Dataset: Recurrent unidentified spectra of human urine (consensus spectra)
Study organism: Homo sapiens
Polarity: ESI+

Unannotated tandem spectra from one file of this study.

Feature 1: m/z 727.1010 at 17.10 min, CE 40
   Product m/z      Abundance
        98.976            149
       116.986            139
       134.997             52
       171.081            240
       227.038             66
       245.049            171
       263.060             58
       269.049             99
       287.059            172
       291.054            348
       297.044            415
       307.049             67
       309.065            242
       315.054            999
       333.065            117
       353.000            111
       371.012             91
       371.044            208

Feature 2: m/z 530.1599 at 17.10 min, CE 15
   Product m/z      Abundance
       253.080              9
       530.159            999

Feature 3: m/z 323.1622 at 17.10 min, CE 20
   Product m/z      Abundance
        82.065              9
        88.039              6
       130.050              7
       168.102            134
       169.105             10
       182.117            166
       183.121             13
       186.112             27
       198.034             12
       199.021             15
       283.050              9
       314.157             16
       316.154             23
       323.162            999

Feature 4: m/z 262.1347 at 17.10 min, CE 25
   Product m/z      Abundance
        84.960             22
       238.945             10
       239.059              8
       239.096              8
       262.134            999

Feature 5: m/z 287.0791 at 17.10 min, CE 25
   Product m/z      Abundance
        84.043             24
        85.027             27
       134.059             16
       155.033            999
       156.037             35
       193.990             22
       203.033             11
       204.982             28
       206.012             15
       217.005             22
       222.992             20
       223.027             12
       224.023             54
       245.069             45
       247.086             12
       263.080             20
       264.019             17
       287.079            195

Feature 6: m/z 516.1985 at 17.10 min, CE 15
   Product m/z      Abundance
       340.166            205
       516.198            999

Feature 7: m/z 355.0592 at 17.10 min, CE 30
   Product m/z      Abundance
        85.029             25
       133.101             16
       171.081             50
       217.016             74
       245.011            124
       247.027             25
       263.022             24
       273.006             31
       290.890             16
       291.017            999
       301.012            123
       305.033             19
       308.901             63
       314.033             60

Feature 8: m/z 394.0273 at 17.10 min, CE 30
   Product m/z      Abundance
        86.096             40
       120.081             44
       171.080             42
       201.123            201
       219.138             61
       237.148             29
       245.048             28
       247.040             47
       255.159             51
       289.038            169
       306.995             31
       307.049            477
       325.005            166
       325.060            109
       334.990            183
       353.001            999
       371.011            907
       389.022            100

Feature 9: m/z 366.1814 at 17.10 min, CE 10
   Product m/z      Abundance
       159.117             19
       160.120             35
       221.107             18
       326.037              9
       344.048             21
       366.181            999

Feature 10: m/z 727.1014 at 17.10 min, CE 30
   Product m/z      Abundance
       171.081             88
       291.055             87
       297.044            138
       309.065             83
       315.054            418
       327.055             65
       329.034             47
       331.049             26
       333.065             64
       345.065             29
       353.001             93
       369.065             48
       371.013             83
       371.044            999
       389.055            110
       413.054             73
       431.065             64
       513.123             29

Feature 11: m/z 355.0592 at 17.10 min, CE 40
   Product m/z      Abundance
        85.029             95
        91.056             30
       116.972             52
       133.101             32
       171.081            131
       200.894             40
       217.016            845
       218.905             50
       235.027            129
       245.011            999
       246.019             65
       247.027             36
       263.021             99
       273.006             31
       291.016            878
       301.012            114
       308.900             65
       314.032             23

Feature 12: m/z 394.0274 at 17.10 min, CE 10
   Product m/z      Abundance
       183.138             16
       201.123             84
       229.119            184
       330.043             15
       334.038             11
       334.990            219
       353.001            999
       371.011            883
       371.070             47
       376.016             85
       376.179             17
       389.022            122
       394.026            296

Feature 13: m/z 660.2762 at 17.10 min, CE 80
   Product m/z      Abundance
        55.054             22
       104.050             10
       133.052             97
       161.047            999
       176.070            538

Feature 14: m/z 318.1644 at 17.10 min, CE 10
   Product m/z      Abundance
       317.153             11
       317.655              7
       318.164            999

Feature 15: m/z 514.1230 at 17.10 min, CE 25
   Product m/z      Abundance
       114.066             16
       136.076             27
       159.117             20
       188.082             20
       198.022             28
       279.091             34
       296.070            999
       297.074             86
       303.091             59
       321.101             26
       333.102             31
       352.028             19
       359.080             19
       377.091            373
       378.095             50
       408.018             19
       419.102             23
       437.113             91

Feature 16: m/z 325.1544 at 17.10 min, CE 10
   Product m/z      Abundance
       284.938              6
       302.951             10
       302.984             39
       320.995             13
       325.155            999

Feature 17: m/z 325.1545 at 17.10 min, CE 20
   Product m/z      Abundance
       204.982             53
       205.017              6
       222.993              7
       223.028             32
       265.122              7
       283.095             10
       283.133             11
       284.096              5
       284.938             11
       284.974             20
       285.090              8
       302.951              7
       302.984            123
       320.995             24
       325.155            999

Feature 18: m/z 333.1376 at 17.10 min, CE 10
   Product m/z      Abundance
       273.103             19
       279.091             33
       297.101              6
       333.137            999

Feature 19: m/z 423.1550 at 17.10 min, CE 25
   Product m/z      Abundance
       120.044            114
       203.070            958
       227.994            130
       247.095            141
       247.130            155
       281.095            122
       290.117            214
       292.097            116
       292.118            142
       299.104            100
       306.112            734
       307.117            127
       308.128            253
       316.097            270
       334.107            999
       335.111            137
       405.145             96
       423.157            372

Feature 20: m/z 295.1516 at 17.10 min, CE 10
   Product m/z      Abundance
       193.122             10
       211.026              9
       247.123             46
       253.039              6
       254.047              8
       255.016              9
       259.133             10
       272.030              6
       272.047             12
       277.144             25
       277.180              9
       295.152            999

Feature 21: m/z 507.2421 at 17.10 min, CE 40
   Product m/z      Abundance
       331.209            999

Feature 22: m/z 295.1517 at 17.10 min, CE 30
   Product m/z      Abundance
        85.029            107
        91.054             13
        93.070             14
       107.086             17
       119.086             17
       121.101             13
       133.065             24
       134.068             15
       151.076             15
       159.117             14
       163.075             13
       218.905             14
       247.123            999
       254.036             13
       272.047             14
       277.142             21
       278.118             22
       295.152            514

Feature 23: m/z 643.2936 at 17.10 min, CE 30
   Product m/z      Abundance
       585.288             33
       643.293            999

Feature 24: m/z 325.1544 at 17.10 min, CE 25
   Product m/z      Abundance
       121.101              8
       182.057             10
       204.982            223
       205.017             78
       222.992             29
       223.028            268
       241.038             55
       265.122             44
       283.095             36
       283.133             46
       284.097             17
       284.948             25
       284.974             56
       285.091             25
       302.950              9
       302.984            306
       320.995             60
       325.154            999

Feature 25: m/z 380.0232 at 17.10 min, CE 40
   Product m/z      Abundance
        85.029             27
       114.067             15
       136.048             28
       190.018             19
       192.034            129
       195.066             22
       208.029            999
       210.044             46
       218.049             39
       226.039            431
       236.060             17
       237.985            100
       255.996            553
       261.055             19
       274.006            159
       275.092             20
       279.012             13
       352.028             26

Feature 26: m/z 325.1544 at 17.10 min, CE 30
   Product m/z      Abundance
       132.044             23
       181.991             34
       182.057             29
       187.007             23
       204.982            723
       205.017            336
       222.993            113
       223.028            999
       241.038            189
       265.122             54
       283.095             37
       283.133             47
       284.948             49
       284.974             73
       285.091             20
       302.984            417
       320.995             79
       325.155            148

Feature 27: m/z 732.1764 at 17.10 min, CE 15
   Product m/z      Abundance
       178.228             12
       296.070             51
       318.053             39
       333.101            117
       377.091            999
       419.102             78
       437.079             44
       437.112            979

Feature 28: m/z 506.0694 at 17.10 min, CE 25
   Product m/z      Abundance
       194.096             95
       206.012            111
       224.023            134
       268.064             60
       293.060            340
       311.070            999
       312.073            103
       329.081            233
       373.016             97
       381.091            266
       382.094             38
       391.027            115
       399.101            244
       400.104             36
       424.097            211
       425.100             36
       442.107            208
       506.069             79

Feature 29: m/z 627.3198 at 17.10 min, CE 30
   Product m/z      Abundance
       114.065              7
       178.228             12
       239.058             12
       257.069            126
       275.079             31
       281.069             25
       299.079             45
       318.053              6
       319.062             12
       355.069             41
       372.111             25
       415.091             32
       569.314             67
       627.319            999

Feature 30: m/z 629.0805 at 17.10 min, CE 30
   Product m/z      Abundance
       159.117             12
       208.028            126
       218.049             12
       226.039             49
       237.985            175
       246.990             11
       255.995            914
       274.006            246
       279.012             19
       288.066             15
       295.006             29
       334.017            286
       352.028            999
       366.044             14
       370.038             94
       375.044             20
       533.048             48
       629.079             18

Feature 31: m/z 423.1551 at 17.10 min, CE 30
   Product m/z      Abundance
       120.044            138
       132.044            122
       151.039            101
       203.070            999
       204.074             78
       227.994            181
       247.095            112
       247.108            171
       278.117             86
       290.117            186
       292.097             79
       306.112            787
       307.116            145
       308.128            224
       316.097            241
       334.107            724
       335.111            103
       423.157            113

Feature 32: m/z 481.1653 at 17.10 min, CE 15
   Product m/z      Abundance
       194.096              5
       237.102              7
       305.138              5
       305.158             11
       463.121             16
       463.155              8
       481.165            999

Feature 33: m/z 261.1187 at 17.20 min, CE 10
   Product m/z      Abundance
       158.059             62
       186.053             73
       207.099              5
       220.033             20
       225.110             17
       261.118            999

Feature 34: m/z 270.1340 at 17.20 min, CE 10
   Product m/z      Abundance
       136.835             38
       167.011             43
       174.020             40
       200.120             47
       207.102            104
       226.099             92
       228.024             38
       228.914            107
       229.065             44
       239.150            128
       244.109             56
       246.822             38
       246.886            152
       246.903             38
       247.076            387
       247.885            122
       252.132             38
       270.135            999

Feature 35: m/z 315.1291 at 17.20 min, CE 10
   Product m/z      Abundance
       232.928             20
       232.976            102
       234.007             17
       250.901             15
       250.939             12
       250.987             89
       252.018             43
       268.911             15
       273.955             12
       274.003             18
       274.950             22
       274.987             40
       292.051             20
       292.961             13
       292.996             23
       297.112              8
       310.060             29
       315.129            999

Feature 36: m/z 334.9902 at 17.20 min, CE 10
   Product m/z      Abundance
        76.943             12
        95.129             12
       145.132             12
       149.023             37
       178.229             19
       248.044             14
       270.870             20
       284.254             12
       289.039             31
       291.043             51
       293.885             25
       293.921             34
       306.995             18
       307.049            110
       316.122             12
       325.005             42
       325.060             27
       334.990            999

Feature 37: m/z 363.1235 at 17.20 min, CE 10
   Product m/z      Abundance
        52.999              9
        69.992             17
       167.090             16
       221.092             74
       238.038             22
       256.050             24
       307.122             24
       319.123             19
       322.024             23
       335.117             76
       335.672             17
       339.875             22
       345.116             25
       346.177             20
       353.126             20
       363.124            999

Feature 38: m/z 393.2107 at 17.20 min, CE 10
   Product m/z      Abundance
       120.008             20
       123.125             20
       139.067             53
       148.000             21
       176.020             20
       179.184             21
       185.989             20
       217.042             21
       217.085             28
       217.126            126
       236.889             20
       268.031             21
       277.095            155
       319.063            121
       358.158             20
       375.145             23
       391.003             21
       393.208            999

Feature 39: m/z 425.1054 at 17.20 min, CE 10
   Product m/z      Abundance
       199.020            114
       249.072            248
       249.110             30
       250.076             16
       267.083             11
       271.164             19
       345.014             31
       384.008             29
       385.016            157
       401.011             14
       402.019             55
       402.874             13
       403.027            299
       407.079             11
       419.021             12
       420.026             13
       421.038             15
       425.105            999

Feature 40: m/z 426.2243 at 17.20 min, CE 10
   Product m/z      Abundance
        68.073             15
        83.960             26
       117.031             25
       134.940             26
       152.195             24
       225.745             22
       241.118             98
       278.316             27
       384.828             30
       385.037             27
       403.128             44
       426.223            999

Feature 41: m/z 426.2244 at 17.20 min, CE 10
   Product m/z      Abundance
        75.933              9
        81.953             10
       183.919             17
       197.128             28
       229.128             11
       241.119             99
       283.129             22
       309.276             16
       320.288             18
       351.409             20
       371.361             17
       371.719             17
       403.129             43
       408.213             22
       417.134             18
       426.223            999

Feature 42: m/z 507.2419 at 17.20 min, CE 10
   Product m/z      Abundance
       167.066             15
       195.836             16
       221.791             14
       330.170             22
       331.174            104
       331.209             26
       340.656             15
       438.358             17
       442.472             15
       487.130             13
       489.270             16
       495.319             13
       507.241            999

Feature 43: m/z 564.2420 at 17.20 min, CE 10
   Product m/z      Abundance
        51.027             15
        90.011             20
        91.090             22
       173.108             28
       178.226             33
       183.210             26
       195.020             30
       392.705             31
       434.178            980
       502.723             32
       516.209             28
       519.562             26
       546.231             43
       564.241            999

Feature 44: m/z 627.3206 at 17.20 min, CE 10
   Product m/z      Abundance
        50.914             13
        67.965             22
        98.112             26
       104.143             20
       141.014             13
       391.845             23
       400.378             21
       424.342             20
       555.391             21
       567.042             24
       618.173             13
       627.320            999

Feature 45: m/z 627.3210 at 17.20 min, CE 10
   Product m/z      Abundance
        58.987             16
        67.059             16
       100.115             15
       125.924             15
       128.883             15
       135.927             17
       239.819             16
       266.881             19
       301.121             16
       363.147             18
       365.286             17
       437.112             59
       438.116             65
       439.119             97
       451.051             25
       520.279             17
       559.321             17
       627.321            999

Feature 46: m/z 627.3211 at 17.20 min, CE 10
   Product m/z      Abundance
        71.082             20
        73.004             12
       104.062             20
       179.968             22
       245.948             14
       269.815             17
       308.096             17
       320.795             18
       402.873             11
       423.275             20
       436.991             22
       437.160             19
       445.087             20
       449.721             20
       533.278             18
       590.324             22
       627.321            999

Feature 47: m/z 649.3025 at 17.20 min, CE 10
   Product m/z      Abundance
        68.932             16
       101.053             14
       104.009             13
       126.015             15
       128.102             14
       182.785             15
       186.968             16
       222.210             16
       245.054              8
       268.861             15
       332.092             15
       384.199             16
       404.672             15
       439.086             13
       606.348             18
       649.303            999

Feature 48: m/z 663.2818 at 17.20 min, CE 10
   Product m/z      Abundance
       103.058             34
       132.170             36
       145.883             38
       161.177             32
       168.824             36
       209.788             39
       309.863             34
       353.398             40
       363.701             37
       401.426             38
       402.179             36
       460.365             35
       500.922             34
       538.191             38
       561.608             36
       600.553             37
       630.074             36
       663.281            999

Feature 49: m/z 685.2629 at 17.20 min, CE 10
   Product m/z      Abundance
        50.055             26
        70.024             27
        99.028             27
       106.866             48
       112.107             45
       123.993             46
       186.862             41
       237.068             45
       326.109             46
       338.191             54
       373.416             47
       406.450             47
       430.692             44
       450.203             45
       475.527             50
       565.352             46
       662.167             43
       685.263            999

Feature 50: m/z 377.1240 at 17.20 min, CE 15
   Product m/z      Abundance
       127.951             27
       129.833             27
       136.048             27
       171.081            999
       173.096            138
       201.091             59
       217.086             58
       219.102            122
       240.788             26
       258.280             29
       263.061             26
       279.091            109
       297.102             36
       303.090            714
       321.101            176
       359.113             37
       370.084             29
       377.121            117

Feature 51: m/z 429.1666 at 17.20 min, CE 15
   Product m/z      Abundance
       155.202             20
       181.074             33
       235.132             93
       235.168             62
       236.128             52
       244.821             31
       253.134            424
       253.179             43
       288.072             53
       294.259             33
       308.889             36
       317.861             32
       349.995             35
       384.809             32
       411.201             34
       429.168            999

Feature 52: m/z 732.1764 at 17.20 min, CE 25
   Product m/z      Abundance
       159.117             26
       261.080             22
       279.091            100
       296.071             35
       297.101             53
       303.091            218
       318.053             22
       319.086             17
       321.102             81
       333.101             72
       363.111             22
       375.112             18
       377.091            999
       379.106             23
       389.092             48
       419.102             25
       437.112            109
       474.490             15

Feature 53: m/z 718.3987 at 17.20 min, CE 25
   Product m/z      Abundance
       103.039             13
       114.066            999
       632.656             12

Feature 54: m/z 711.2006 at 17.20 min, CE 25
   Product m/z      Abundance
       193.894             14
       195.218             12
       227.060             37
       245.070            188
       263.080             50
       355.108             17
       415.165            999
       443.138            337
       444.528             14
       497.170             12
       498.914             15
       520.672             12
       523.096             23
       535.146             14
       542.513             14
       696.497             13

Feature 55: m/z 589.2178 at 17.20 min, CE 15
   Product m/z      Abundance
       295.207             12
       311.143             11
       373.651             10
       381.216             11
       383.078             26
       395.154             14
       401.113            999
       413.186            322
       419.064             25
       419.123             14
       421.663             11
       445.913             11
       460.423             11
       589.216             32

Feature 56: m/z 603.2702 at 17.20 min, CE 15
   Product m/z      Abundance
       306.190             11
       415.165            999
       418.493             10
       433.175             11
       482.223             18
       484.550             10
       529.799             10

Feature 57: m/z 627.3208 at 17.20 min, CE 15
   Product m/z      Abundance
       137.040             18
       139.871             21
       171.081             22
       189.208             14
       234.266             21
       266.874             20
       268.325             18
       314.068             21
       403.332             19
       427.251             21
       431.493             15
       454.819             22
       627.320            999

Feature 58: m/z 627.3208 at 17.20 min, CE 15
   Product m/z      Abundance
       152.976             20
       153.074             19
       173.951             19
       178.214             26
       182.878             19
       184.892             18
       187.153             18
       210.773             20
       277.035             20
       311.830             20
       348.385             19
       361.671             20
       409.678             22
       507.378             20
       512.067             20
       594.294             19
       598.743             18
       627.321            999

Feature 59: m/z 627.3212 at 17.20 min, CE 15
   Product m/z      Abundance
       159.117             41
       194.159             16
       240.846             19
       316.735             23
       363.144             23
       377.091             50
       378.095             32
       379.096             63
       381.135             21
       410.841             19
       428.109             23
       437.112             71
       438.116             62
       439.118            131
       502.925             19
       591.295             18
       598.516             17
       627.321            999

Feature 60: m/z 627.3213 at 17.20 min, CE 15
   Product m/z      Abundance
        67.918              8
        67.935              7
        91.960             12
       108.971             11
       124.073             12
       124.830             11
       142.038             10
       146.932             10
       153.045             12
       176.952             12
       178.214              9
       261.310             10
       276.872             12
       295.885              6
       368.979             11
       523.155             10
       591.604             10
       627.321            999

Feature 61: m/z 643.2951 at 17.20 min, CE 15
   Product m/z      Abundance
        90.095              7
       125.169             10
       217.782             11
       239.951              9
       242.779             10
       248.256              7
       308.691             11
       342.790             10
       377.133             11
       393.955             11
       448.971              9
       455.087             14
       467.944              6
       494.117              7
       584.373             11
       637.123             11
       643.294            999

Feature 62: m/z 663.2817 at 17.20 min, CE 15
   Product m/z      Abundance
        64.951             19
        69.980             27
       103.039             31
       130.981             26
       182.078             27
       190.081             22
       227.203             26
       251.050             23
       275.908             25
       294.259             26
       352.202             28
       363.671             27
       494.755             27
       544.648             25
       587.372             27
       610.441             27
       643.049             24
       663.281            999

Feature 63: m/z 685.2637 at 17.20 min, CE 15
   Product m/z      Abundance
        69.014             46
        78.935             48
        92.119             49
       127.997             45
       131.823             33
       132.834             49
       158.153             44
       178.226            153
       190.214             48
       267.290             45
       297.259             44
       299.738             51
       301.353             29
       521.249             48
       567.519             47
       572.124             57
       576.149             56
       685.262            999

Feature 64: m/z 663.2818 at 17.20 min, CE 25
   Product m/z      Abundance
        53.954             43
        91.116             38
       103.039             78
       104.920             39
       141.114             40
       152.849             36
       171.077             22
       236.795             48
       270.146             34
       305.366             37
       386.202             34
       410.399             33
       441.092             37
       473.870             34
       545.679             26
       593.026             34
       663.281            999

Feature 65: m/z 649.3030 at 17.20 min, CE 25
   Product m/z      Abundance
        66.992              9
        76.928             15
        89.060             27
        91.060             16
       103.039             28
       133.086             21
       197.983              9
       219.963             15
       241.010             15
       292.033             16
       294.984             16
       374.749             13
       468.371             15
       474.574             17
       504.732             15
       540.721             17
       616.584             16
       649.303            999

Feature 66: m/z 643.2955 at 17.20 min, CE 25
   Product m/z      Abundance
        81.987             25
        83.064             25
        94.972             23
       111.879             14
       180.219             26
       189.777             29
       193.908             27
       208.155             24
       219.743             27
       233.071             37
       271.331             31
       283.351             22
       321.064             27
       420.792             23
       609.867             25
       630.668             24
       643.294            999

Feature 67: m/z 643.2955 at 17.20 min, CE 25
   Product m/z      Abundance
       136.973             20
       178.225             33
       321.063             33
       322.071             30
       367.099             20
       458.217             23
       467.524             20
       524.750             21
       638.165             18
       643.294            999

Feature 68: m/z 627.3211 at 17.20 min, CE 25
   Product m/z      Abundance
        51.932             46
       157.866             42
       178.215             66
       184.115             23
       212.239             27
       225.935             40
       355.950             36
       389.773             40
       441.255             43
       453.736             39
       475.073             43
       499.585             35
       571.811             37
       574.483             42
       575.528             42
       578.896             35
       582.763             42
       627.321            999

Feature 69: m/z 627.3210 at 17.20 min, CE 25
   Product m/z      Abundance
        56.951             13
       115.025             13
       118.123             15
       216.997             16
       217.176             14
       219.125             16
       315.321             15
       337.153             15
       355.223             14
       358.441             16
       377.058             15
       377.088             14
       379.096             23
       390.404             15
       569.316            107
       591.586             15
       619.640             12
       627.321            999

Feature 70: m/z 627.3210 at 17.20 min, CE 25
   Product m/z      Abundance
        50.050            287
        57.933            476
        68.954            312
       108.951            534
       157.895            516
       193.066            999
       207.044            503
       277.087            761
       295.127            465
       321.112            668
       399.818            525
       420.499            631
       521.868            560
       535.750            577
       564.489            533
       566.393            567
       569.499            480
       616.613            500

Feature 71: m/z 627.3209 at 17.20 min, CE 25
   Product m/z      Abundance
       115.059             16
       131.047             15
       139.139             17
       146.975             17
       170.852             16
       178.214             23
       222.793             17
       233.011             19
       244.265             18
       299.293             20
       338.310             15
       365.103             18
       379.074             16
       404.441             19
       451.132             62
       457.133             25
       542.568             17
       627.321            999

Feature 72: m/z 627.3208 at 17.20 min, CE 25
   Product m/z      Abundance
       141.120             29
       167.931             14
       171.080             53
       182.121             30
       191.222             29
       381.895             24
       395.821             26
       440.744             27
       487.083             38
       531.419             29
       532.835             28
       599.822             27
       627.321            999

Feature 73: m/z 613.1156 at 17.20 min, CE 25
   Product m/z      Abundance
        68.022             13
        92.062             15
       118.078             18
       195.861             16
       201.773             18
       308.209             17
       312.941             15
       318.052            999
       398.722             17
       404.354             18
       409.214             18
       526.051             17
       593.069             17

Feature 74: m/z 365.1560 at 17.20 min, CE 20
   Product m/z      Abundance
        59.979              6
        80.948             10
       151.129             12
       168.102             11
       189.091             22
       207.102             24
       232.928             13
       267.184              7
       277.095             10
       301.817             12
       305.188             14
       337.106             13
       340.924             10
       342.799             16
       358.246             11
       361.024             19
       365.158            999
